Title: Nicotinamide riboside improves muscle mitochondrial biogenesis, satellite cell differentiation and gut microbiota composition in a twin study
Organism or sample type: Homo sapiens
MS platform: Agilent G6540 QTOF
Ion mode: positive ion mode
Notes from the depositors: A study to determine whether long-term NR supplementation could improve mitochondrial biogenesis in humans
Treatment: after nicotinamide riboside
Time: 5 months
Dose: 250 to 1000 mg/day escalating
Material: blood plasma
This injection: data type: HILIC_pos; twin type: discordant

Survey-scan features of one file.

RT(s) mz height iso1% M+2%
184 176.142 4.0e2 - -
184 90.935 7.4e2 - -
184 250.177 7.0e2 - -
184 285.299 5.3e2 - -
184 312.156 4.9e2 - -
184 280.235 4.6e2 - -
184 234.097 4.1e2 - -
184 410.346 4.1e2 - -
185 150.113 9.2e2 - -
185 601.514 7.3e2 - -
185 243.134 5.7e2 - -
185 356.078 4.2e2 - -
185 708.500 4.0e2 - -
186 603.534 5.5e2 - -
186 365.342 5.3e2 - -
186 173.129 5.1e2 - -
186 309.296 4.9e2 - -
186 484.407 4.4e2 - -
186 600.469 9.5e2 - -
186 358.094 7.7e2 - -
186 422.355 3.8e2 - -
187 336.320 9.6e2 - -
187 334.137 4.0e2 - -
187 86.909 1.6e3 - -
187 227.174 1.4e3 - -
187 385.347 5.3e2 - -
187 127.934 4.7e2 - -
188 125.938 9.8e2 - -
188 155.118 4.0e2 - -
188 298.115 3.9e2 - -
189 363.310 8.4e2 - -
189 382.380 7.4e2 - -
189 242.223 6.6e2 - -
189 139.049 6.5e2 - -
189 156.114 4.4e2 - -
189 601.474 4.3e2 - -
189 372.274 4.2e2 - -
189 199.130 8.6e2 - -
189 565.566 7.0e2 - -
189 322.285 5.5e2 - -
189 195.149 4.7e2 - -
189 325.200 4.5e2 - -
190 348.239 3.9e2 - -
190 356.078 3.8e2 - -
190 272.234 6.2e2 - -
191 290.282 5.3e2 - -
191 659.515 4.6e2 - -
191 158.068 4.2e2 - -
191 119.090 3.8e2 - -
192 212.143 9.9e2 - -
192 227.155 6.7e2 - -
192 243.207 4.9e2 - -
192 408.330 4.1e2 - -
192 158.964 6.8e2 - -
192 285.301 4.9e2 - -
192 195.187 3.7e2 - -
193 226.107 8.3e2 - -
193 557.446 5.0e2 - -
193 60.080 9.2e2 - -
193 407.239 7.3e2 - -
193 576.499 4.5e2 - -
193 672.528 4.2e2 - -
194 381.342 5.5e2 - -
194 440.383 4.4e2 - -
195 336.316 7.1e2 - -
195 707.497 6.4e2 - -
195 157.135 5.6e2 - -
195 289.293 4.6e2 - -
195 422.348 4.4e2 - -
195 290.286 4.4e2 - -
195 112.896 1.2e3 - -
195 190.912 9.4e2 - -
195 484.412 4.6e2 - -
196 358.835 1.5e3 - -
196 466.293 7.9e2 - -
196 526.760 7.9e2 - -
196 575.491 6.6e2 - -
196 696.675 5.3e2 - -
196 410.230 4.4e2 - -
196 162.127 4.3e2 - -
196 280.239 4.1e2 - -
197 189.053 8.9e2 - -
197 1032.524 8.1e2 - -
197 778.638 7.9e2 - -
197 281.090 5.5e2 - -
197 694.677 5.2e2 - -
197 954.508 4.6e2 - -
197 183.006 1.3e3 - -
197 385.271 1.2e3 - -
197 422.305 9.8e2 - -
197 882.571 9.6e2 - -
197 326.039 6.2e2 - -
197 603.521 4.5e2 - -
198 156.042 1.6e3 - -
198 1134.456 1.4e3 - -
198 1215.418 9.1e2 - -
198 798.615 7.8e2 - -
198 265.131 7.7e2 - -
198 233.078 6.0e2 - -
198 462.767 5.2e2 - -
198 371.256 1.7e3 - -
198 1384.341 1.7e3 - -
198 1050.493 1.3e3 - -
198 1382.340 1.2e3 65 -
198 966.532 1.2e3 - -
198 965.541 8.5e2 - -
198 1005.515 7.9e2 - -
198 294.845 7.5e2 - -
198 1257.400 7.3e2 103 -
198 1088.478 4.1e2 - -
199 1552.261 1.4e3 45 72
199 591.385 1.0e3 - -
199 1173.436 1.0e3 85 -
199 1466.297 8.9e2 - -
199 1550.265 8.6e2 - -
199 517.349 8.4e2 - -
199 1341.356 7.7e2 - -
199 1089.475 7.5e2 - -
199 1426.326 7.1e2 - -
199 416.286 6.7e2 - -
199 577.369 6.6e2 - -
199 1509.275 5.2e2 142 -
199 922.553 5.1e2 - -
199 1344.369 4.8e2 - -
199 1004.518 4.3e2 - -
199 1172.434 4.1e2 - -
199 1173.943 3.7e2 226 -
200 460.767 2.2e3 - -
200 459.308 2.1e3 35 13
200 503.334 1.6e3 38 -
200 1298.378 1.4e3 - -
200 879.574 8.5e2 - -
200 1215.922 4.3e2 - -
200 712.651 1.9e3 - -
200 1218.415 1.4e3 30 35
200 445.291 1.3e3 - -
200 1049.494 7.4e2 - -
200 1174.936 5.0e2 134 -
200 1593.241 4.8e2 - -
200 1425.328 4.6e2 - -
200 679.435 4.3e2 - -
201 1214.415 1.8e3 - -
201 1468.300 1.6e3 42 63
201 547.360 1.3e3 38 21
201 1386.338 1.1e3 46 -
201 1047.498 1.1e3 - -
201 533.343 9.3e2 - -
201 546.728 9.0e2 - -
201 1133.453 8.1e2 - -
201 1343.362 7.9e2 - -
201 460.308 5.8e2 - -
201 1594.736 4.3e2 - -
201 53.619 4.2e2 - -
201 1299.886 3.9e2 81 -
201 1176.434 3.9e2 - -
201 1136.452 3.8e2 - -
201 1384.831 3.7e2 198 -
201 473.322 1.3e3 - -
201 196.072 1.2e3 - -
201 1299.378 9.8e2 - -
201 1006.509 7.3e2 76 -
201 561.374 6.9e2 - -
201 1427.322 6.1e2 69 -
201 605.401 5.9e2 - -
201 372.257 5.8e2 - -
201 711.654 5.3e2 - -
201 1467.293 5.0e2 - -
201 1256.397 5.0e2 - -
201 1472.282 4.0e2 - -
201 1555.261 3.8e2 95 -
202 401.265 1.4e3 - -
202 489.317 8.7e2 - -
202 376.806 7.5e2 - -
203 429.296 1.3e3 - -
203 357.239 9.9e2 - -
203 635.409 7.1e2 - -
203 475.322 4.4e2 - -
203 649.429 4.4e2 - -
203 266.149 6.3e2 - -
203 206.128 5.8e2 - -
204 316.320 4.0e2 - -
204 901.428 1.5e3 - -
204 899.425 1.0e3 - -
204 284.296 8.7e2 - -
204 203.064 6.7e2 - -
204 962.221 6.7e2 - -
204 322.282 4.7e2 - -
204 199.129 4.6e2 - -
204 210.158 4.6e2 - -
205 1008.076 2.3e3 - -
205 1006.079 2.0e3 - -
205 836.645 1.6e3 - -
205 815.715 1.4e3 - -
205 288.289 1.4e3 - -
205 987.148 1.3e3 - -
205 1004.079 1.3e3 - -
205 819.710 1.2e3 - -
205 55.989 1.2e3 - -
205 1012.072 1.1e3 - -
205 796.785 1.0e3 - -
205 964.218 9.4e2 - -
205 842.638 9.3e2 - -
205 813.721 8.1e2 - -
205 160.096 8.1e2 - -
205 821.709 6.7e2 - -
205 926.358 6.6e2 - -
205 114.064 6.4e2 - -
205 181.168 6.0e2 - -
205 794.790 5.3e2 - -
205 601.469 4.0e2 - -
206 264.755 1.8e3 - -
206 486.552 1.7e3 - -
206 562.483 1.5e3 - -
206 116.890 1.4e3 - -
206 558.487 1.2e3 - -
206 710.350 1.2e3 - -
206 945.286 8.6e2 - -
206 786.280 7.9e2 - -
206 190.822 7.6e2 - -
206 784.283 7.2e2 - -
206 782.284 7.2e2 - -
206 478.210 6.8e2 - -
206 414.617 6.8e2 - -
206 632.418 6.5e2 - -
206 712.346 6.5e2 - -
206 564.479 6.4e2 - -
206 638.411 5.8e2 - -
206 556.487 5.7e2 - -
206 706.356 5.3e2 - -
206 520.339 5.1e2 - -
206 780.286 4.5e2 - -
206 970.210 3.9e2 - -
206 338.688 2.2e3 - -
206 188.826 2.1e3 - -
206 334.694 1.8e3 - -
206 560.487 1.7e3 - -
206 484.555 1.6e3 - -
206 412.620 1.5e3 - -
206 708.350 1.3e3 - -
206 364.341 1.1e3 - -
206 488.550 1.0e3 - -
206 636.415 8.9e2 - -
206 408.627 7.2e2 - -
206 941.291 5.5e2 - -
206 1014.063 5.3e2 - -
206 91.966 5.3e2 - -
206 227.031 4.0e2 - -
207 410.622 1.3e3 - -
207 634.416 1.2e3 - -
207 191.055 9.9e2 - -
207 482.558 6.7e2 - -
207 408.179 4.6e2 - -
207 524.371 4.1e2 - -
207 644.489 3.8e2 - -
210 71.037 9.6e2 - -
210 340.685 5.6e2 - -
211 73.033 3.8e2 - -
211 472.579 5.7e2 - -
212 225.034 1.0e3 - -
212 189.058 9.0e2 - -
212 142.087 6.7e2 - -
212 378.324 5.9e2 - -
212 694.374 4.8e2 - -
212 333.298 4.4e2 - -
212 490.547 4.3e2 - -
212 1004.072 4.1e2 - -
212 172.851 4.0e2 - -
212 336.322 2.1e3 23 -
212 366.373 1.1e3 - -
212 364.143 8.2e2 - -
212 520.337 7.9e2 - -
212 1008.074 7.0e2 - -
212 594.159 6.9e2 - -
212 334.309 5.6e2 - -
212 191.999 5.6e2 - -
212 464.191 5.4e2 - -
212 119.088 5.1e2 - -
212 81.987 4.7e2 - -
212 155.119 3.8e2 - -
212 435.273 3.8e2 - -
213 276.196 1.0e3 - -
213 303.086 8.0e2 - -
213 408.178 8.0e2 - -
213 468.582 7.8e2 - -
213 1006.075 6.9e2 - -
213 634.425 6.3e2 - -
213 271.972 5.9e2 - -
213 994.096 5.4e2 - -
213 162.127 5.1e2 - -
213 243.134 5.1e2 - -
213 542.515 4.7e2 - -
213 310.135 4.4e2 - -
213 239.081 4.4e2 - -
213 223.217 4.4e2 - -
213 615.087 4.2e2 - -
213 356.076 3.9e2 - -
214 158.068 2.3e3 - -
214 283.008 1.9e3 - -
214 285.006 1.3e3 - -
214 470.579 1.0e3 - -
214 346.131 9.1e2 - -
214 363.312 8.9e2 - -
214 266.106 8.6e2 - -
214 370.879 7.9e2 - -
214 299.140 7.9e2 - -
214 990.104 7.0e2 - -
214 996.094 5.0e2 - -
214 408.624 4.9e2 - -
214 786.600 4.6e2 - -
214 522.357 4.6e2 - -
214 618.442 4.5e2 - -
214 381.339 4.3e2 - -
214 988.100 4.3e2 - -
214 101.060 3.9e2 - -
214 289.292 3.8e2 - -
214 1012.068 3.7e2 - -
214 337.143 1.6e3 29 -
214 301.118 1.1e3 - -
214 320.717 1.1e3 - -
214 187.070 8.3e2 - -
214 367.376 6.4e2 - -
214 758.571 5.9e2 - -
214 333.303 5.4e2 - -
214 544.510 5.1e2 - -
214 290.104 5.0e2 - -
214 601.471 4.5e2 - -
214 269.976 4.4e2 - -
214 392.651 4.0e2 - -
214 616.448 4.0e2 - -
214 768.306 4.0e2 - -
214 690.378 3.9e2 - -
215 205.128 1.0e3 - -
215 318.720 6.6e2 - -
215 547.398 6.1e2 - -
215 322.284 6.1e2 - -
215 322.964 6.1e2 - -
215 546.504 6.0e2 - -
215 992.098 5.5e2 - -
215 114.064 5.3e2 - -
215 258.099 4.7e2 - -
215 283.175 4.6e2 - -
215 620.441 4.3e2 - -
215 976.128 4.2e2 - -
215 415.154 3.9e2 - -
215 978.125 3.8e2 - -
215 496.341 1.5e3 38 -
215 322.714 7.8e2 - -
215 114.066 7.4e2 - -
215 408.183 6.6e2 - -
215 546.510 5.9e2 - -
215 760.584 5.7e2 - -
215 279.030 5.2e2 - -
215 435.181 4.9e2 - -
215 524.371 4.7e2 - -
215 800.777 3.9e2 - -
215 422.349 3.8e2 - -
216 244.191 1.0e3 - -
216 244.788 6.0e2 - -
216 675.676 5.8e2 - -
216 396.647 5.8e2 - -
216 262.166 5.2e2 - -
216 346.072 5.1e2 - -
216 838.644 4.6e2 - -
216 440.380 4.4e2 - -
216 602.464 4.3e2 - -
216 821.711 3.7e2 - -
217 376.298 1.5e3 - -
217 351.330 6.0e2 - -
217 199.126 5.2e2 - -
217 156.113 4.6e2 - -
217 525.139 3.9e2 - -
217 842.639 3.9e2 - -
217 323.053 1.5e3 - -
217 302.124 1.1e3 - -
217 239.148 8.2e2 - -
217 266.223 8.0e2 - -
217 297.242 5.2e2 - -
217 466.586 4.6e2 - -
217 153.100 3.8e2 - -
218 383.384 1.8e3 - -
218 614.484 1.6e3 40 -
218 364.342 1.2e3 38 -
218 122.081 1.1e3 - -
218 246.785 7.8e2 - -
218 394.649 6.2e2 - -
218 541.451 6.2e2 - -
218 319.284 5.3e2 - -
218 615.093 5.1e2 - -
218 308.116 4.9e2 - -
219 496.421 1.8e3 - -
219 707.492 7.4e2 - -
219 350.110 5.7e2 - -
219 676.680 4.3e2 - -
219 289.295 4.2e2 - -
219 111.091 4.1e2 - -
219 836.649 3.9e2 - -
219 199.064 1.0e3 - -
219 170.855 4.6e2 - -
219 358.092 4.1e2 - -
219 279.033 4.1e2 - -
